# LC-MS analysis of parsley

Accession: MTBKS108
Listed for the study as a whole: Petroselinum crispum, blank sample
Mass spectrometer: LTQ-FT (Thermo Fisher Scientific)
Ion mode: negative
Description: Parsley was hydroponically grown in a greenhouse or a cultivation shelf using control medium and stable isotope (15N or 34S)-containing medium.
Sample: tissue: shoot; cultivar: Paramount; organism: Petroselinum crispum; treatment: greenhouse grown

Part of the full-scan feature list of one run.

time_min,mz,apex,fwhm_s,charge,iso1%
5.43,269.0454,1.7e4,296,-,-
9.67,603.8836,6.0e4,50,-,-
9.67,472.9243,3.7e4,50,-,-
9.67,587.9064,3.0e4,44,-,-
9.67,634.8898,2.2e4,30,-,-
9.67,858.8346,2.2e4,34,-,-
9.67,717.8660,2.1e4,44,-,-
9.67,924.8205,1.9e4,29,2,94
9.67,974.8190,1.7e4,34,-,-
9.67,876.3152,1.7e4,26,-,-
9.67,810.8386,1.7e4,26,2,118
9.67,802.8491,1.5e4,25,-,-
9.67,689.8687,1.5e4,39,-,-
9.67,861.3315,1.5e4,34,1,74
9.67,650.8549,1.4e4,34,-,-
9.67,747.3515,1.4e4,40,-,-
9.67,475.9236,1.3e4,39,-,-
9.67,1090.7805,1.2e4,29,1,101
9.67,917.8292,1.1e4,21,-,-
9.67,977.3014,9.5e3,26,-,-
9.76,630.8769,1.4e5,44,-,-
9.76,387.9406,1.3e5,44,-,-
9.76,631.8783,9.6e4,44,-,-
9.76,602.8824,8.4e4,50,-,-
9.76,746.8576,7.2e4,44,1,49
9.76,744.8573,6.2e4,44,-,-
9.76,745.8593,5.9e4,44,-,-
9.76,616.8986,5.7e4,39,1,47
9.76,158.9787,5.2e4,50,1,20
9.76,615.9018,4.4e4,39,-,-
9.76,586.9054,4.1e4,50,-,-
9.76,588.9026,3.9e4,44,1,56
9.76,990.7957,3.6e4,40,1,89
9.76,989.7849,3.0e4,25,-,-
9.76,734.8376,2.5e4,44,-,-
9.76,718.8638,2.4e4,44,1,57
9.76,474.9221,2.2e4,50,-,-
9.76,730.8804,2.2e4,39,-,-
9.76,988.7916,2.1e4,44,-,-
9.76,846.8287,1.9e4,40,-,-
9.76,868.3180,1.9e4,24,1,64
9.76,975.8120,1.9e4,39,-,-
9.76,942.8037,1.8e4,29,-,-
9.76,729.8789,1.6e4,39,-,-
9.76,489.9019,1.5e4,34,-,-
9.76,832.8479,1.5e4,29,-,-
9.76,984.8007,1.4e4,26,-,-
9.76,556.8768,1.4e4,44,-,-
9.76,688.8710,1.2e4,44,2,79
9.76,860.3296,1.1e4,30,-,-
9.76,855.3257,1.1e4,25,-,-
9.84,388.9371,1.3e5,50,1,34
9.84,604.8805,6.5e4,50,1,47
9.84,614.9005,5.9e4,39,-,-
9.84,875.8165,5.1e4,40,-,-
9.84,860.8377,3.5e4,39,1,74
9.84,716.8643,2.6e4,39,-,-
9.84,1004.7780,2.5e4,40,-,-
9.84,933.3011,2.3e4,34,2,107
9.84,999.2805,2.2e4,34,2,79
9.84,473.9256,2.2e4,50,-,-
9.84,859.8441,2.2e4,39,-,-
9.84,1119.7557,2.0e4,24,-,-
9.84,705.3449,1.9e4,40,2,70
9.84,977.7863,1.9e4,34,-,-
9.84,820.3200,1.8e4,25,-,-
9.84,863.8051,1.8e4,29,-,-
9.84,926.8163,1.8e4,34,-,-
9.84,803.8454,1.8e4,34,-,-
9.84,1136.7273,1.7e4,29,-,-
9.84,1057.7692,1.7e4,29,-,-
9.84,753.3488,1.6e4,44,-,-
9.84,962.8050,1.6e4,40,-,-
9.84,818.3266,1.6e4,34,-,-
9.84,990.3045,1.4e4,34,-,-
9.84,574.8902,1.3e4,50,-,-
9.84,755.8356,1.3e4,34,-,-
9.84,882.7991,1.3e4,23,-,-
9.84,697.8512,1.2e4,40,-,-
9.84,983.3000,1.2e4,29,-,-
9.84,878.3013,1.1e4,40,-,-
9.84,274.9725,1.0e4,46,-,-
9.91,632.8764,1.1e5,44,1,36
9.91,876.8145,5.2e4,40,1,74
9.91,520.8925,4.9e4,44,1,32
9.91,990.7884,3.6e4,34,1,87
9.91,1120.7506,3.1e4,34,-,-
9.91,754.3458,3.0e4,40,2,65
9.91,488.9018,2.7e4,56,-,-
9.91,906.7626,2.5e4,46,1,80
9.91,877.3084,2.3e4,29,2,165
9.91,848.8169,2.3e4,34,-,-
9.91,733.8381,2.2e4,46,-,-
9.91,941.2974,2.0e4,34,1,70
9.91,406.9106,1.9e4,56,-,-
9.91,883.8055,1.9e4,29,2,108
9.91,997.7861,1.9e4,34,2,100
9.91,993.7861,1.8e4,34,-,-
9.91,1104.7677,1.7e4,44,1,93
9.91,622.8544,1.7e4,40,-,-
9.91,761.3308,1.6e4,29,-,-
9.91,867.8271,1.6e4,39,-,-
9.91,1063.7549,1.5e4,29,2,77
9.91,927.8071,1.5e4,34,-,-
9.91,490.9010,1.5e4,44,-,-
9.91,834.7904,1.5e4,29,-,-
9.91,750.8094,1.4e4,29,-,-
9.91,244.9645,1.4e4,44,-,-
9.91,1106.2500,1.2e4,39,2,183
9.91,961.8079,1.1e4,40,-,-
9.98,304.9144,1.5e5,35,-,-
9.98,646.8548,1.4e5,50,1,62
9.98,662.8323,1.2e5,35,1,40
9.98,618.8576,1.1e5,50,1,53
9.98,776.8123,1.0e5,40,1,68
9.98,760.8343,1.0e5,50,-,-
9.98,762.8339,9.1e4,46,1,52
9.98,761.8347,9.0e4,46,-,-
9.98,634.8287,4.9e4,29,-,-
9.98,1006.7724,4.7e4,34,1,60
9.98,890.7943,4.7e4,40,-,-
9.98,892.7923,4.4e4,34,1,55
9.98,174.9563,3.8e4,50,-,-
9.98,1005.7729,3.8e4,29,-,-
9.98,874.8178,3.5e4,44,-,-
9.98,732.8357,2.7e4,46,-,-
9.98,818.8248,2.7e4,34,2,86
9.98,762.3318,2.5e4,34,-,-
9.98,636.8276,2.3e4,35,-,-
9.98,769.8206,2.3e4,23,2,65
9.98,1250.7177,1.7e4,34,-,-
9.98,1234.7363,1.5e4,40,1,117
9.98,276.9528,1.5e4,40,-,-
9.98,919.8098,1.4e4,34,-,-
9.98,422.8873,1.4e4,40,-,-
9.98,1118.7623,1.2e4,40,-,-
9.98,712.8364,1.2e4,30,-,-
9.98,704.3451,1.0e4,44,-,-
10.06,792.7881,6.7e4,29,1,45
10.06,434.8720,5.9e4,29,-,-
10.06,678.8101,5.6e4,25,-,-
10.06,891.7914,4.6e4,34,-,-
10.06,564.8301,3.7e4,25,-,-
10.06,536.8698,3.2e4,46,-,-
10.06,1021.7403,3.1e4,23,1,83
10.06,820.8133,2.4e4,34,-,-
10.06,1135.7247,2.2e4,18,-,-
10.06,934.8045,2.2e4,40,2,68
10.06,949.2750,1.9e4,18,-,-
10.06,680.8107,1.8e4,20,-,-
10.06,780.8053,1.7e4,29,-,-
10.06,826.8113,1.7e4,34,2,81
10.06,1056.7738,1.5e4,34,-,-
10.15,552.8434,1.6e4,30,-,-
10.79,700.7140,1.1e5,18,1,24
10.79,784.6747,1.0e5,18,-,-
10.79,616.7535,1.0e5,30,-,-
10.79,868.6339,9.2e4,18,-,-
10.79,532.7922,7.8e4,22,-,-
10.79,952.5958,7.6e4,18,-,-
10.79,870.6350,6.5e4,18,-,-
10.79,786.6750,6.3e4,30,-,-
10.79,364.8698,5.7e4,22,-,-
10.79,954.5958,5.6e4,26,-,-
10.79,448.8311,5.6e4,30,-,-
10.79,618.7529,4.5e4,18,-,-
10.79,534.7906,3.7e4,18,-,-
10.79,280.9085,3.4e4,18,-,-
10.79,450.8302,2.0e4,18,-,-
10.85,888.6054,9.9e4,12,-,-
10.85,804.6434,9.0e4,30,-,-
10.85,720.6832,8.1e4,18,-,-
10.85,635.7282,3.2e4,18,-,-
10.85,468.8005,2.6e4,18,-,-
10.85,214.9195,1.5e4,22,-,-
11.05,560.6778,1.5e5,16,-,-
11.05,302.8388,1.3e5,18,-,-
11.05,438.7617,1.2e5,16,-,-
11.05,730.5980,1.2e5,16,-,-
11.05,264.8831,1.1e5,18,-,-
11.05,646.6369,1.1e5,16,-,-
11.05,522.7229,9.5e4,16,-,-
11.05,348.8444,7.1e4,18,-,-
11.05,476.7174,6.3e4,16,-,-
11.05,180.9214,6.0e4,16,-,-
11.05,712.6229,2.9e4,16,-,-
11.11,812.5614,1.5e5,18,-,-
11.11,640.6822,1.2e5,22,-,-
11.11,814.5610,1.0e5,18,-,-
11.11,896.5231,8.6e4,16,-,-
11.11,898.5239,8.3e4,16,-,-
11.11,982.4842,8.2e4,18,-,-
11.11,980.4884,7.6e4,16,-,-
11.11,472.7589,7.4e4,22,-,-
11.11,388.7978,5.9e4,22,-,-
11.11,1066.4489,5.8e4,18,-,-
11.11,810.5951,5.4e4,25,-,-
11.11,726.6352,4.9e4,25,-,-
11.11,639.6842,4.1e4,33,-,-
11.11,304.8364,3.7e4,18,-,-
